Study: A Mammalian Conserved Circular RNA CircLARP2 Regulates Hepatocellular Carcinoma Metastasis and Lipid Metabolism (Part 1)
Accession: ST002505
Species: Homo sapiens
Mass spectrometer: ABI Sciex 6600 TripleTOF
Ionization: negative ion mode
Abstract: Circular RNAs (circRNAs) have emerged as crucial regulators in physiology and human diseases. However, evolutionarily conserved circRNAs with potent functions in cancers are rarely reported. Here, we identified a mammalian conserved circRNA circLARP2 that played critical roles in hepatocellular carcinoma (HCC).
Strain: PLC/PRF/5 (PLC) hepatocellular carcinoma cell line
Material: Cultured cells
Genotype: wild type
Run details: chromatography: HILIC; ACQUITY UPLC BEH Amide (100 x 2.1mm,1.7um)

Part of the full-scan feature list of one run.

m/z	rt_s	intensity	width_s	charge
1082.7800	912	1.0e5	6	1
401.9270	912	1.0e5	31	-
414.8910	912	1.0e5	84	-
379.9230	912	1.0e5	15	-
370.8878	912	9.5e4	44	-
310.9322	913	1.1e6	101	1
306.9203	913	4.1e5	47	-
368.8910	913	2.3e5	46	-
900.7105	913	2.1e5	15	-
783.5266	913	1.9e5	12	-
362.9423	913	1.8e5	97	-
232.9153	913	1.8e5	46	-
556.8838	913	1.7e5	28	-
278.9159	913	1.3e5	65	-
288.9540	913	1.2e5	98	-
576.8656	913	1.2e5	72	-
482.8785	913	1.0e5	26	-
536.8863	913	1.0e5	60	-
265.9517	913	9.8e4	44	-
683.6427	913	9.5e4	5	-
259.9347	913	9.2e4	102	-
588.9002	914	1.7e5	31	-
333.9395	914	1.5e5	47	-
400.9105	914	1.5e5	96	-
1040.8101	914	1.3e5	7	-
572.8554	914	1.0e5	79	-
356.9420	914	9.3e4	73	-
938.7631	915	4.5e5	8	1
930.7211	915	2.0e5	12	1
332.9233	915	1.7e5	101	-
371.9025	915	1.2e5	46	-
1006.7492	915	1.1e5	6	1
468.8986	915	1.1e5	89	-
872.5672	915	9.4e4	68	-
710.6264	916	4.0e5	7	-
374.9081	916	2.5e5	45	-
442.8959	916	1.8e5	44	-
510.8838	916	1.3e5	35	-
737.6460	916	1.2e5	7	-
1443.9383	916	1.2e5	11	1
964.7790	917	3.9e5	12	1
225.8977	917	1.6e5	69	-
308.9172	917	1.4e5	45	-
1032.7649	917	9.2e4	10	1
436.8790	918	1.4e5	44	-
997.8004	918	1.3e5	10	1
439.8901	922	1.2e5	44	-
898.7400	923	1.1e5	6	-
1317.8932	924	3.0e5	11	1
1394.9241	924	2.1e5	17	-
1339.8756	924	1.2e5	9	1
700.6241	925	6.9e5	6	1
662.6487	925	5.7e5	8	-
726.6479	925	3.0e5	8	-
777.6454	925	1.8e5	8	1
886.7405	925	1.4e5	6	1
822.6328	925	1.4e5	6	1
1365.8902	926	6.6e5	10	1
1433.8763	926	2.4e5	10	1
876.7110	926	2.0e5	11	1
1501.8687	926	1.1e5	9	1
713.6447	927	5.6e5	6	1
650.6485	927	5.5e5	6	1
764.6419	927	3.3e5	8	1
902.7256	927	2.1e5	14	1
666.6436	928	4.2e5	8	1
778.5611	928	1.9e5	8	1
810.6324	928	1.4e5	8	1
1420.9411	929	3.7e5	15	-
812.6586	929	1.3e5	12	1
664.6281	930	2.2e5	6	1
1441.9215	930	1.5e5	10	1
740.6811	930	1.4e5	10	1
1391.9055	931	9.6e5	9	1
1459.8928	931	3.4e5	9	1
1527.8823	931	1.6e5	9	1
1449.8629	931	1.0e5	10	1
1453.8750	931	9.6e4	9	1
982.7898	932	1.3e5	9	1
790.5611	933	1.8e5	8	1
692.6595	933	1.5e5	9	1
725.6446	934	6.7e5	8	-
776.6417	934	3.2e5	8	-
663.6520	934	2.8e5	7	-
970.7535	934	2.2e5	11	1
1008.8050	934	1.1e5	12	1
738.6648	936	9.1e4	9	1
1417.9208	938	8.3e5	10	1
918.7205	938	3.6e5	10	1
1485.9080	938	2.9e5	9	1
1553.8981	938	1.3e5	11	1
687.6298	938	1.2e5	8	-
688.6230	938	1.1e5	8	1
698.6605	938	1.0e5	5	-
985.7996	939	9.6e5	8	1
1053.7876	939	2.6e5	8	1
650.6482	939	1.6e5	7	-
1080.7118	939	1.3e5	11	1
1121.7749	939	1.1e5	10	1
1012.7271	940	2.8e5	11	1
1147.7908	940	2.0e5	9	1
1079.8030	941	4.1e5	9	1
1331.9084	941	1.6e5	9	1
749.6330	941	1.4e5	8	1
1040.8041	941	1.2e5	14	-
739.6048	942	1.1e5	8	1
1357.9234	943	8.5e5	9	1
1443.9370	943	4.3e5	10	1
1379.9050	943	2.7e5	9	1
1467.9385	943	1.5e5	17	1
1445.9527	944	6.1e5	16	1
1511.9269	944	1.4e5	10	1
1039.7962	944	1.3e5	11	-
1037.8312	944	9.4e4	14	1
1383.9391	949	1.1e6	10	1
1405.9210	949	3.5e5	9	1
706.6746	949	1.6e5	12	1
1471.9688	950	5.4e5	10	1
238.9323	950	2.8e5	47	-
1493.9546	950	1.5e5	9	1
240.9294	950	9.3e4	45	-
863.6955	951	4.5e5	5	1
710.6696	951	1.7e5	6	1
909.7009	951	1.4e5	5	1
899.6732	951	1.2e5	5	1
1042.8246	951	1.0e5	17	1
670.6304	952	6.1e5	6	1
856.6842	952	3.2e5	9	-
697.6492	952	2.6e5	6	1
1016.8092	952	1.9e5	9	1
1431.9381	953	2.1e5	8	1
912.7543	953	1.1e5	6	1
1409.9585	954	6.9e5	9	1
1319.9065	955	3.2e5	9	1
1497.9829	955	1.9e5	9	1
1435.8907	955	1.9e5	14	1
1341.8893	955	9.1e4	9	1
1367.9047	956	7.1e5	9	1
739.6597	956	5.8e5	6	1
676.6632	956	4.7e5	6	1
1529.8951	956	3.4e5	9	1
966.7924	956	3.1e5	7	1
1451.8774	956	2.3e5	9	1
1523.8778	956	2.1e5	10	1
790.6568	956	1.8e5	6	1
836.6473	956	1.2e5	6	1
1519.8623	956	1.0e5	7	1
1591.8684	956	9.8e4	8	1
1546.8789	956	9.5e4	17	-
1429.8845	956	9.3e4	9	1
1461.9052	957	9.7e5	9	1
1455.8916	957	3.2e5	10	1
992.8091	957	1.9e5	10	1
1597.8855	957	1.2e5	9	1
685.9672	957	1.0e5	8	-
999.8141	958	2.6e5	9	1
1469.9527	959	3.7e5	10	1
1025.8299	959	1.5e5	11	1
1459.9751	959	1.2e5	9	1
1545.8738	960	1.2e5	13	-
928.7401	960	1.0e5	14	1
1555.9099	962	3.6e5	9	1
1477.8889	962	2.5e5	12	1
1549.8915	962	2.3e5	9	1
1487.9216	963	1.1e6	10	1
1481.9037	963	3.4e5	9	1
1497.8773	963	1.2e5	10	1
236.1058	964	1.7e5	38	-
1623.8958	964	1.1e5	11	1
311.0207	964	9.6e4	23	-
1617.8802	964	9.3e4	12	1
401.0790	965	1.6e5	60	-
220.1470	965	1.2e5	102	-
343.9961	965	1.0e5	122	-
265.1488	966	3.2e5	143	-
1503.9025	966	1.9e5	14	1
1513.9387	967	7.1e5	9	1
1581.9258	967	2.4e5	9	1
1507.9206	967	2.1e5	10	1
1575.9086	967	1.4e5	10	1
1333.9213	969	1.4e5	8	1
1359.9373	970	1.0e6	10	1
1381.9197	970	2.8e5	9	1
724.6846	970	1.7e5	6	1
293.1767	971	2.8e5	102	1
1539.9570	971	2.8e5	9	1
1475.9151	971	2.5e5	7	1
694.6747	971	1.3e5	6	-
1607.9465	971	9.9e4	9	1
1471.9676	972	9.4e5	9	1
1436.9722	972	3.0e5	13	-
1495.9679	972	1.9e5	14	1
1543.9102	972	1.5e5	9	1
1465.8940	972	9.3e4	8	1
221.1550	973	1.2e5	61	-
1491.9062	974	1.0e5	7	1
1081.8175	976	5.0e5	7	1
1501.9259	976	3.2e5	8	1
1149.8057	976	2.1e5	6	1
1569.9275	976	1.5e5	6	1
